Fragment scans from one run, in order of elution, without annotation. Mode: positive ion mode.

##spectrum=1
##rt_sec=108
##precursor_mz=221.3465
203.118 1000
203.932 484
111.132 356
174.084 277
160.991 272
165.053 263
193.056 259
178.081 249
148.931 245
109.082 189
209.022 142
218.774 137
204.081 134
191.091 127
137.147 122
185.867 98
147.159 94
175.084 90
//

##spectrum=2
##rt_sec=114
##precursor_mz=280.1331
180.020 1000
182.049 149
153.014 145
148.058 83
149.062 78
237.008 76
263.321 73
181.031 69
120.110 50
252.125 49
219.980 45
234.130 42
225.015 37
253.050 37
241.897 34
166.091 31
202.023 28
205.907 26
//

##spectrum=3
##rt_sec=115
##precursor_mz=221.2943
111.030 1000
203.188 503
202.972 379
149.115 308
159.116 276
175.116 240
113.116 206
163.053 182
203.866 153
192.965 129
109.022 94
202.051 66
193.120 65
198.866 63
185.116 35
123.017 27
115.112 26
//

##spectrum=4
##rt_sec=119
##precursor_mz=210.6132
190.978 1000
167.124 550
123.041 534
193.164 432
135.021 353
170.050 319
149.065 309
165.140 288
177.084 275
132.998 238
146.992 238
109.115 181
191.107 149
129.083 148
181.053 140
118.927 129
193.856 117
194.990 115
//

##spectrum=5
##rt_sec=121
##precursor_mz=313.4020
228.102 1000
267.114 901
293.794 782
227.088 691
268.233 649
295.185 611
214.960 567
253.096 555
257.095 528
271.928 509
308.743 480
206.897 430
296.778 398
107.147 387
286.960 353
157.077 313
224.084 310
152.866 286
//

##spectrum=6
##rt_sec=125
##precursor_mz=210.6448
191.083 1000
134.114 433
175.022 390
193.173 357
119.022 355
181.055 313
170.105 232
129.078 205
165.084 197
123.147 153
167.022 124
152.177 102
151.161 91
141.926 66
134.995 49
149.114 47
192.080 46
111.112 37
//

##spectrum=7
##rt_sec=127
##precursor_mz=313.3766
295.162 1000
257.237 736
277.128 729
296.241 507
297.108 459
267.316 443
291.756 413
267.016 404
283.960 379
123.110 365
227.051 349
290.897 346
268.131 342
295.972 316
211.185 301
249.959 297
239.130 291
254.137 274
//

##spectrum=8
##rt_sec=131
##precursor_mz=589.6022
460.993 1000
462.004 483
543.960 455
542.926 383
462.926 355
542.011 346
334.007 321
403.895 316
570.176 313
560.016 306
567.211 283
335.046 240
220.978 232
290.999 215
402.043 207
572.751 193
558.015 186
526.046 186
//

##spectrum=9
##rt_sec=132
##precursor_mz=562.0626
515.975 1000
544.123 951
470.138 810
334.223 633
320.064 594
498.025 557
377.929 507
305.975 482
543.174 437
527.086 429
432.056 413
518.187 389
557.110 370
544.915 368
545.129 366
544.585 362
460.272 358
503.881 357
//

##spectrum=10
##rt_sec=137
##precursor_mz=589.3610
460.982 1000
334.037 215
221.063 209
572.161 189
557.907 187
579.138 170
335.138 165
404.013 165
429.933 164
571.046 159
570.052 157
560.170 153
545.008 150
527.036 130
526.098 125
567.842 123
337.083 120
430.890 111
//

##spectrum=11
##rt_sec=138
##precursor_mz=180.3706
163.025 1000
147.948 487
139.022 342
160.986 217
153.083 196
132.928 169
135.111 113
119.920 107
120.153 79
150.142 38
161.157 34
//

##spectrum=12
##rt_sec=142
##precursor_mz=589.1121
461.033 1000
429.947 573
541.951 412
334.120 381
461.947 363
558.096 346
403.949 307
543.899 281
525.140 281
584.431 219
503.859 219
570.117 214
462.892 203
221.151 200
336.134 200
542.910 199
572.465 190
459.329 188
//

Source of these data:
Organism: Fungi
Acquired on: amaZon X
Preparation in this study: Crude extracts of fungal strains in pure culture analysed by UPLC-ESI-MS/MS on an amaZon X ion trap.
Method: UPLC-ESI-MS/MS, amaZon X
Material: crude extract of pure fungal culture
Setting: root endosphere isolate
Dataset: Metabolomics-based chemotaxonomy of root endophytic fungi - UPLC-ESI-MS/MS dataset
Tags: Endophytes, Fungi
